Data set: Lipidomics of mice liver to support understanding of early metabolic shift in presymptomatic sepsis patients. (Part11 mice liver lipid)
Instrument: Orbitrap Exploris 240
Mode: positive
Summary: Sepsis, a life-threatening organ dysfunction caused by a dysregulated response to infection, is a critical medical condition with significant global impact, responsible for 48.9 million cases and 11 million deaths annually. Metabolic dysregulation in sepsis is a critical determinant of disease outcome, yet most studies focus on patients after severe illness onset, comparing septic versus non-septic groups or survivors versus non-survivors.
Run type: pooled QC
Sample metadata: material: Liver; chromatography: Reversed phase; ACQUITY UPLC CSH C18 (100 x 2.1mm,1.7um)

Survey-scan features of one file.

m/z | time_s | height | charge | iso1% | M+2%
730.245 | 390 | 5.4e7 | 1 | 69 | -
733.244 | 390 | 1.3e7 | - | - | -
728.229 | 390 | 7.3e6 | - | - | -
723.143 | 390 | 1.4e7 | 1 | 70 | 58
707.169 | 391 | 2.1e7 | 1 | 65 | 51
686.187 | 391 | 1.2e7 | - | - | -
702.213 | 392 | 3.6e8 | 1 | 66 | 53
595.137 | 392 | 6.4e7 | 1 | 53 | 38
667.177 | 392 | 3.1e7 | 1 | 63 | 46
732.244 | 392 | 2.8e7 | - | - | -
685.187 | 392 | 1.6e7 | - | - | -
687.185 | 392 | 8.9e6 | 1 | 46 | 22
734.242 | 392 | 6.1e6 | - | - | -
651.145 | 392 | 6.1e6 | 1 | 58 | 43
202.078 | 392 | 5.3e6 | 1 | 14 | -
579.106 | 392 | 4.8e6 | 1 | 52 | 34
729.230 | 392 | 4.8e6 | - | - | -
744.260 | 392 | 1.6e7 | 1 | 69 | -
758.276 | 392 | 6.7e6 | - | - | -
563.074 | 392 | 5.6e6 | 1 | 55 | -
759.277 | 392 | 5.3e6 | 1 | 73 | 31
756.554 | 395 | 7.7e7 | 1 | 46 | 13
794.569 | 395 | 5.5e6 | 1 | 51 | 17
744.554 | 397 | 3.6e7 | 1 | 44 | 11
764.522 | 397 | 8.6e6 | 1 | 49 | 20
369.352 | 397 | 5.7e6 | 1 | 31 | 5
703.575 | 400 | 6.3e7 | 1 | 46 | 13
844.525 | 403 | 1.1e7 | - | - | -
828.551 | 404 | 4.3e7 | 1 | 55 | 17
806.648 | 404 | 1.3e7 | - | - | -
1220.842 | 405 | 4.7e6 | 2 | 92 | -
806.569 | 406 | 2.1e9 | 1 | 51 | 16
740.522 | 406 | 2.1e7 | 1 | 54 | 13
202.078 | 406 | 1.4e7 | 1 | 10 | -
807.649 | 406 | 4.9e6 | - | - | -
845.528 | 408 | 6.0e6 | - | - | -
771.573 | 408 | 4.7e6 | - | - | -
770.570 | 410 | 9.8e6 | - | - | -
912.197 | 410 | 5.8e6 | 1 | 87 | 78
854.567 | 418 | 9.7e6 | 1 | 52 | 16
832.585 | 419 | 1.7e8 | 1 | 54 | 16
836.544 | 419 | 9.6e6 | 1 | 60 | 21
772.292 | 428 | 1.5e7 | 1 | 70 | 53
744.260 | 429 | 3.9e8 | 1 | 70 | 55
667.176 | 429 | 5.5e6 | 1 | 60 | 44
760.200 | 430 | 5.5e6 | 1 | 77 | 65
732.554 | 431 | 4.7e7 | 1 | 47 | 13
537.166 | 431 | 5.2e6 | - | - | -
887.564 | 433 | 1.7e7 | 1 | 54 | 16
536.165 | 433 | 1.1e7 | - | - | -
627.535 | 434 | 1.2e7 | 1 | 53 | 13
904.591 | 435 | 7.2e7 | 1 | 55 | 18
858.599 | 435 | 7.7e6 | 1 | 48 | -
783.648 | 435 | 4.7e6 | - | - | -
202.078 | 436 | 1.5e7 | - | - | -
782.569 | 437 | 2.1e9 | 1 | 49 | 14
764.522 | 437 | 4.5e8 | 1 | 52 | 14
786.504 | 439 | 5.9e6 | 1 | 52 | -
804.551 | 441 | 2.9e7 | 1 | 47 | -
820.524 | 441 | 8.3e6 | 1 | 45 | 21
830.567 | 447 | 1.1e7 | 1 | 50 | -
880.261 | 448 | 1.7e7 | 1 | 74 | 69
908.293 | 448 | 9.8e6 | 1 | 87 | 64
894.277 | 448 | 6.2e6 | 1 | 91 | 66
816.262 | 448 | 5.8e6 | 1 | 73 | 57
760.201 | 448 | 6.6e7 | 1 | 73 | 55
852.230 | 448 | 6.2e7 | 1 | 85 | 68
817.193 | 448 | 9.1e6 | 1 | 74 | 66
836.198 | 449 | 6.9e6 | 1 | 74 | 77
808.585 | 450 | 3.1e8 | 1 | 51 | 15
820.584 | 450 | 9.6e6 | 1 | 51 | -
686.219 | 450 | 4.9e6 | - | - | -
790.538 | 450 | 1.0e8 | 1 | 52 | 15
812.545 | 450 | 1.5e7 | 1 | 54 | 16
758.640 | 452 | 1.5e7 | - | - | -
202.078 | 453 | 2.1e7 | 1 | 11 | -
758.569 | 454 | 3.4e9 | 1 | 46 | 13
203.086 | 454 | 4.6e6 | - | - | -
777.540 | 456 | 5.4e6 | 2 | 97 | -
1156.829 | 456 | 5.2e6 | - | - | -
776.232 | 458 | 5.5e7 | 1 | 74 | 58
741.195 | 458 | 3.8e7 | 1 | 66 | 52
669.154 | 458 | 6.6e6 | 1 | 64 | 51
780.551 | 458 | 3.9e7 | 1 | 53 | -
796.525 | 458 | 9.8e6 | 1 | 51 | 22
804.263 | 460 | 9.0e6 | 1 | 76 | 62
700.234 | 467 | 9.9e7 | 1 | 67 | 51
822.540 | 469 | 6.0e6 | 1 | 49 | 22
784.585 | 469 | 5.0e8 | 1 | 49 | 14
806.567 | 469 | 2.5e7 | 1 | 47 | -
820.585 | 469 | 2.0e7 | 1 | 49 | 15
834.600 | 469 | 9.0e6 | 1 | 59 | 18
852.230 | 469 | 7.3e6 | 1 | 71 | 72
740.522 | 470 | 1.4e8 | 1 | 47 | 13
762.504 | 470 | 5.1e6 | 1 | 50 | -
966.316 | 480 | 1.9e7 | 1 | 78 | 73
925.392 | 480 | 1.1e7 | 1 | 89 | 46
815.214 | 480 | 6.8e6 | - | - | -
359.028 | 480 | 6.7e6 | 1 | 29 | 28
299.062 | 480 | 5.7e6 | 1 | 20 | 13
924.270 | 480 | 1.8e9 | 1 | 87 | 79
980.332 | 480 | 5.0e7 | 1 | 97 | 83
925.148 | 480 | 1.1e7 | 1 | 93 | 53
945.199 | 480 | 1.0e7 | 1 | 75 | 82
743.174 | 480 | 8.6e6 | - | - | -
890.234 | 481 | 1.1e7 | 1 | 79 | -
889.232 | 481 | 9.0e6 | - | - | -
355.070 | 481 | 7.4e6 | - | - | -
851.252 | 482 | 1.8e7 | - | - | -
951.283 | 482 | 4.6e6 | - | - | -
952.301 | 482 | 8.2e7 | 1 | 93 | 86
202.078 | 482 | 2.2e7 | - | - | -
744.176 | 482 | 6.3e6 | - | - | -
816.214 | 482 | 5.5e6 | - | - | -
850.251 | 483 | 2.0e7 | - | - | -
745.174 | 483 | 5.6e6 | - | - | -
766.538 | 484 | 6.5e7 | 1 | 47 | 15
796.585 | 485 | 5.9e6 | 1 | 50 | 17
753.613 | 487 | 3.7e7 | 1 | 47 | 12
817.192 | 487 | 9.6e6 | - | - | -
873.160 | 487 | 7.6e6 | 1 | 83 | 73
908.293 | 488 | 2.3e7 | 1 | 84 | 72
857.185 | 488 | 9.8e6 | 1 | 82 | 73
819.191 | 488 | 6.6e6 | 1 | 50 | 24
852.230 | 489 | 7.3e7 | 1 | 79 | 69
894.277 | 489 | 1.1e7 | 1 | 87 | 72
716.522 | 489 | 7.1e7 | 1 | 44 | 13
880.261 | 489 | 3.6e7 | 1 | 84 | 69
808.585 | 489 | 2.5e7 | 1 | 47 | -
810.600 | 489 | 1.9e7 | 1 | 49 | 14
818.194 | 489 | 7.4e6 | - | - | -
746.569 | 490 | 8.3e6 | 1 | 48 | -
784.585 | 491 | 1.7e8 | 1 | 48 | 14
806.567 | 492 | 7.6e6 | 1 | 53 | -
804.264 | 495 | 4.9e6 | 1 | 73 | 59
776.232 | 495 | 1.2e7 | 1 | 72 | 59
910.218 | 497 | 4.6e6 | 1 | 83 | 77
700.234 | 499 | 6.4e6 | 1 | 66 | 49
796.585 | 504 | 1.3e7 | 1 | 52 | 16
772.585 | 504 | 7.4e6 | 1 | 49 | 13
742.538 | 506 | 3.2e7 | 1 | 45 | 12
638.270 | 506 | 4.7e6 | 1 | 54 | 36
954.154 | 519 | 5.7e6 | 1 | 94 | 86
700.234 | 520 | 4.6e6 | 1 | 65 | 49
772.585 | 526 | 1.4e7 | 1 | 48 | 13
1104.170 | 534 | 7.8e6 | 1 | 107 | -
724.527 | 537 | 5.8e6 | 1 | 43 | 13
810.601 | 537 | 9.9e6 | 1 | 51 | 15
872.556 | 540 | 4.8e6 | 1 | 59 | 24
834.600 | 540 | 3.7e8 | 1 | 54 | 17
856.582 | 540 | 2.0e7 | 1 | 53 | 17
928.249 | 540 | 5.4e6 | 1 | 50 | 29
891.212 | 541 | 5.1e6 | - | - | -
1044.203 | 542 | 5.5e6 | 1 | 96 | 92
892.213 | 542 | 4.6e6 | - | - | -
734.569 | 545 | 4.9e7 | 1 | 43 | 11
860.616 | 545 | 5.3e6 | - | - | -
810.601 | 560 | 5.3e6 | 1 | 53 | 16
798.541 | 563 | 6.9e6 | - | - | -
782.567 | 564 | 3.0e7 | 1 | 46 | 13
682.541 | 564 | 6.7e6 | 1 | 47 | 13
760.585 | 565 | 5.7e8 | 1 | 48 | 13
202.078 | 565 | 6.7e6 | 1 | 13 | -
846.310 | 568 | 1.2e7 | 1 | 78 | 66
818.279 | 569 | 2.6e8 | 1 | 78 | 64
926.250 | 569 | 9.6e6 | - | - | -
927.250 | 571 | 8.9e6 | 1 | 90 | 48
610.184 | 571 | 2.0e7 | 1 | 59 | 40
954.281 | 571 | 6.3e6 | 1 | 89 | 81
922.217 | 571 | 6.1e6 | 1 | 80 | 67
560.502 | 575 | 6.6e6 | 1 | 36 | -
538.519 | 577 | 1.0e7 | 1 | 42 | 10
520.509 | 577 | 6.5e6 | 1 | 43 | 12
848.556 | 580 | 8.7e6 | 1 | 49 | 20
810.600 | 582 | 7.4e8 | 1 | 52 | 15
792.554 | 582 | 1.1e8 | 1 | 53 | 16
832.582 | 582 | 3.0e7 | 1 | 50 | -
786.601 | 583 | 7.6e7 | 1 | 50 | 14
1104.171 | 583 | 5.2e6 | 1 | 91 | 85
924.270 | 584 | 6.3e6 | 1 | 90 | -
758.571 | 584 | 5.3e6 | 1 | 47 | -
836.616 | 586 | 2.3e7 | 1 | 55 | 17
894.187 | 587 | 8.0e7 | 1 | 82 | 75
834.220 | 587 | 2.8e7 | 1 | 78 | 68
936.233 | 589 | 6.8e6 | 1 | 83 | 81
950.249 | 589 | 6.3e6 | 1 | 81 | 67
922.217 | 590 | 1.8e7 | 1 | 84 | 71
758.571 | 604 | 5.8e6 | 1 | 42 | -
808.582 | 604 | 3.8e7 | 1 | 48 | -
202.078 | 604 | 6.3e6 | 1 | 11 | -
786.600 | 605 | 9.7e8 | 1 | 48 | 14
824.556 | 605 | 9.2e6 | 1 | 50 | -
984.236 | 608 | 2.2e7 | 1 | 92 | 86
812.616 | 609 | 1.9e7 | 1 | 50 | 13
1012.267 | 611 | 5.2e6 | 1 | 94 | 83
1044.203 | 614 | 2.1e7 | 1 | 96 | 94
774.253 | 621 | 4.8e7 | 1 | 78 | 63
862.251 | 621 | 1.9e7 | 1 | 70 | 69
818.194 | 623 | 8.9e6 | - | - | -
834.220 | 624 | 1.3e8 | 1 | 79 | 66
